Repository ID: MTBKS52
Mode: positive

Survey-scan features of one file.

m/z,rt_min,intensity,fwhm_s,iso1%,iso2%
522.515,16.56,3.3e1,6,-,-
548.526,16.56,2.9e1,7,-,-
535.512,16.56,2.0e1,7,-,-
497.505,16.56,8.1e0,3,-,-
130.161,16.56,5.1e0,3,-,-
632.633,16.57,3.9e1,7,-,-
634.638,16.57,3.9e1,4,-,-
184.994,16.57,2.5e1,6,-,-
547.506,16.57,1.4e1,5,-,-
688.668,16.57,2.4e1,16,-,-
628.578,16.57,2.3e1,4,-,-
711.651,16.57,1.3e1,5,-,-
585.637,16.57,5.1e0,5,-,-
537.524,16.58,2.7e1,5,-,-
600.559,16.58,2.7e1,4,-,-
355.293,16.58,1.5e1,6,-,-
652.674,16.59,2.8e1,5,-,-
610.636,16.59,2.7e1,4,-,-
534.504,16.59,2.6e1,9,-,-
639.680,16.59,1.7e1,4,-,-
561.518,16.59,1.6e1,3,-,-
661.659,16.59,1.4e1,5,-,-
105.959,16.59,1.1e1,12,-,-
466.448,16.59,7.1e0,4,-,-
622.635,16.60,3.3e1,4,61,-
100.513,16.60,1.5e1,5,-,-
443.333,16.60,1.4e1,5,-,-
141.991,16.60,1.2e1,4,-,-
568.581,16.61,4.4e1,4,-,-
643.601,16.61,1.9e1,5,-,-
692.731,16.61,1.8e1,7,-,-
468.469,16.61,1.4e1,6,-,-
129.991,16.61,1.3e1,10,-,-
158.973,16.61,1.1e1,5,-,-
494.825,16.61,7.1e0,5,-,-
636.652,16.62,3.6e1,3,-,-
674.649,16.62,3.1e1,4,-,-
576.546,16.62,3.0e1,6,-,-
672.652,16.62,2.4e1,7,-,-
182.978,16.62,1.7e1,5,-,-
508.500,16.63,1.9e1,4,-,-
668.699,16.63,1.4e1,5,-,-
637.678,16.63,1.3e1,3,-,-
146.987,16.63,4.2e1,13,-,-
540.554,16.63,2.9e1,4,-,-
607.592,16.63,2.5e1,3,-,-
770.744,16.63,1.4e1,5,-,-
484.488,16.63,1.3e1,6,-,-
182.198,16.64,3.6e1,10,-,-
610.622,16.64,3.3e1,4,-,-
633.614,16.64,2.4e1,7,-,-
498.508,16.64,2.2e1,8,-,-
656.603,16.64,1.9e1,3,-,-
170.107,16.64,1.7e1,7,-,-
143.969,16.64,1.7e1,5,-,-
525.520,16.64,1.5e1,3,-,-
105.959,16.64,1.4e1,7,-,-
261.155,16.65,3.2e1,2,-,-
574.543,16.65,2.8e1,3,-,-
550.540,16.65,2.8e1,3,-,-
565.562,16.66,2.8e1,11,-,-
609.627,16.66,1.9e1,7,-,-
630.611,16.67,3.0e1,7,-,-
595.611,16.67,3.0e1,6,-,-
526.555,16.67,2.2e1,4,-,-
531.447,16.67,1.7e1,3,-,-
681.713,16.67,9.1e0,4,-,-
582.603,16.68,3.9e1,5,-,-
648.648,16.68,3.6e1,7,-,-
783.592,16.68,3.1e1,2,-,-
139.997,16.68,1.6e1,5,-,-
511.497,16.68,1.3e1,5,-,-
677.683,16.68,1.0e1,6,-,-
634.631,16.68,4.2e1,3,-,-
562.537,16.68,3.1e1,5,-,-
676.669,16.68,2.8e1,7,-,-
512.527,16.68,2.4e1,11,-,-
577.552,16.68,2.4e1,4,-,-
533.486,16.68,1.7e1,4,-,-
637.658,16.68,1.6e1,5,-,-
555.581,16.68,1.3e1,3,-,-
578.575,16.69,3.7e1,6,-,-
600.562,16.69,2.1e1,6,-,-
492.449,16.69,1.0e1,3,-,-
560.524,16.70,2.3e1,3,-,-
601.558,16.70,2.0e1,5,-,-
653.657,16.70,1.3e1,6,-,-
580.585,16.71,4.1e1,4,-,-
684.614,16.71,1.3e1,5,-,-
129.996,16.71,1.2e1,5,-,-
149.942,16.71,1.1e1,3,-,-
530.483,16.71,1.0e1,6,-,-
536.521,16.72,3.6e1,14,-,-
588.557,16.72,2.9e1,7,-,-
702.674,16.72,2.4e1,4,-,-
587.515,16.72,1.8e1,4,-,-
712.664,16.72,1.6e1,6,-,-
659.636,16.72,1.1e1,4,-,-
596.611,16.73,4.5e1,14,-,-
338.357,16.73,4.4e1,5,-,-
540.554,16.73,3.3e1,4,-,-
542.576,16.73,1.5e1,10,-,-
730.716,16.73,1.5e1,8,-,-
506.474,16.74,1.7e1,4,-,-
572.533,16.74,1.5e1,3,-,-
542.563,16.74,1.4e1,6,-,-
250.182,16.74,1.2e1,6,-,-
170.103,16.74,9.1e0,4,-,-
715.207,16.74,9.1e0,5,-,-
538.551,16.74,3.8e1,5,-,-
406.341,16.74,2.4e1,11,-,-
625.663,16.74,1.5e1,5,-,-
145.987,16.74,7.1e0,5,-,-
647.633,16.75,2.3e1,4,-,-
700.699,16.75,1.9e1,4,-,-
571.491,16.75,1.8e1,5,-,-
141.966,16.75,1.1e1,5,-,-
512.522,16.76,2.3e1,8,-,-
561.531,16.76,1.8e1,6,-,-
136.030,16.76,1.1e1,3,-,-
273.172,16.77,3.3e1,9,-,-
563.540,16.77,2.5e1,11,-,-
500.432,16.77,7.1e0,5,-,-
562.546,16.78,4.4e1,4,-,-
102.132,16.78,4.4e1,38,-,-
524.516,16.78,2.8e1,9,-,-
638.664,16.78,2.7e1,5,-,-
656.619,16.78,2.3e1,5,-,-
609.613,16.78,2.3e1,5,-,-
549.516,16.78,2.2e1,9,-,-
496.492,16.78,2.0e1,5,-,-
646.634,16.79,4.1e1,19,-,-
664.684,16.79,3.8e1,4,-,-
607.602,16.79,3.6e1,8,-,-
182.199,16.79,3.1e1,9,-,-
103.960,16.79,2.2e1,11,-,-
628.573,16.79,2.1e1,4,-,-
532.486,16.79,1.7e1,5,-,-
338.347,16.79,4.2e1,4,-,-
526.539,16.79,2.7e1,6,-,-
217.110,16.79,2.5e1,3,-,-
102.095,16.79,1.5e1,5,-,-
157.093,16.79,1.1e1,5,-,-
124.092,16.79,1.0e1,9,-,-
112.017,16.79,1.0e1,5,-,-
618.602,16.80,3.2e1,6,-,-
714.682,16.80,1.9e1,5,-,-
443.339,16.80,1.6e1,4,-,-
171.156,16.80,1.1e1,10,-,-
489.423,16.80,8.4e0,4,-,-
182.195,16.81,3.1e1,4,-,-
575.554,16.81,1.9e1,5,-,-
279.161,16.81,1.6e1,3,-,-
597.636,16.81,1.2e1,6,-,-
610.629,16.82,3.7e1,5,-,-
590.571,16.82,3.5e1,9,-,-
662.660,16.82,3.1e1,9,-,-
617.584,16.82,2.5e1,12,-,-
406.357,16.82,1.5e1,6,-,-
529.449,16.82,8.1e0,4,-,-
632.620,16.83,3.9e1,10,-,-
578.568,16.83,3.9e1,6,-,-
146.990,16.83,3.1e1,5,-,-
687.647,16.83,1.7e1,4,-,-
480.458,16.83,1.2e1,6,-,-
550.538,16.84,4.1e1,9,-,-
620.606,16.84,4.1e1,3,-,-
568.587,16.84,4.1e1,9,-,-
554.572,16.84,3.5e1,13,-,-
571.494,16.84,1.7e1,3,-,-
747.746,16.84,8.1e0,5,-,-
102.134,16.85,4.5e1,6,-,-
602.568,16.85,2.9e1,5,-,-
621.606,16.85,2.9e1,7,-,-
666.678,16.85,2.8e1,5,-,-
607.594,16.85,2.7e1,6,-,-
215.132,16.85,1.9e1,6,-,-
657.586,16.85,1.1e1,3,-,-
510.509,16.85,2.4e1,6,-,-
611.629,16.85,2.4e1,4,-,-
520.485,16.85,1.2e1,5,-,-
102.100,16.85,1.1e1,3,-,-
544.449,16.85,8.1e0,4,-,-
644.621,16.86,3.4e1,12,-,-
577.549,16.86,3.1e1,7,-,-
661.662,16.86,2.0e1,6,-,-
569.596,16.86,1.7e1,6,-,-
129.995,16.86,1.6e1,7,-,-
112.021,16.86,1.3e1,10,-,-
111.024,16.87,2.3e1,3,-,-
229.143,16.87,1.7e1,3,-,-
438.410,16.87,1.0e1,5,-,-
105.962,16.87,7.1e0,6,-,-
465.408,16.87,6.1e0,4,-,-
503.464,16.87,6.1e0,4,-,-
595.614,16.88,2.7e1,6,-,-
612.551,16.88,2.5e1,3,-,-
623.625,16.88,2.4e1,3,-,-
392.302,16.88,1.9e1,4,-,-
570.476,16.88,1.5e1,5,-,-
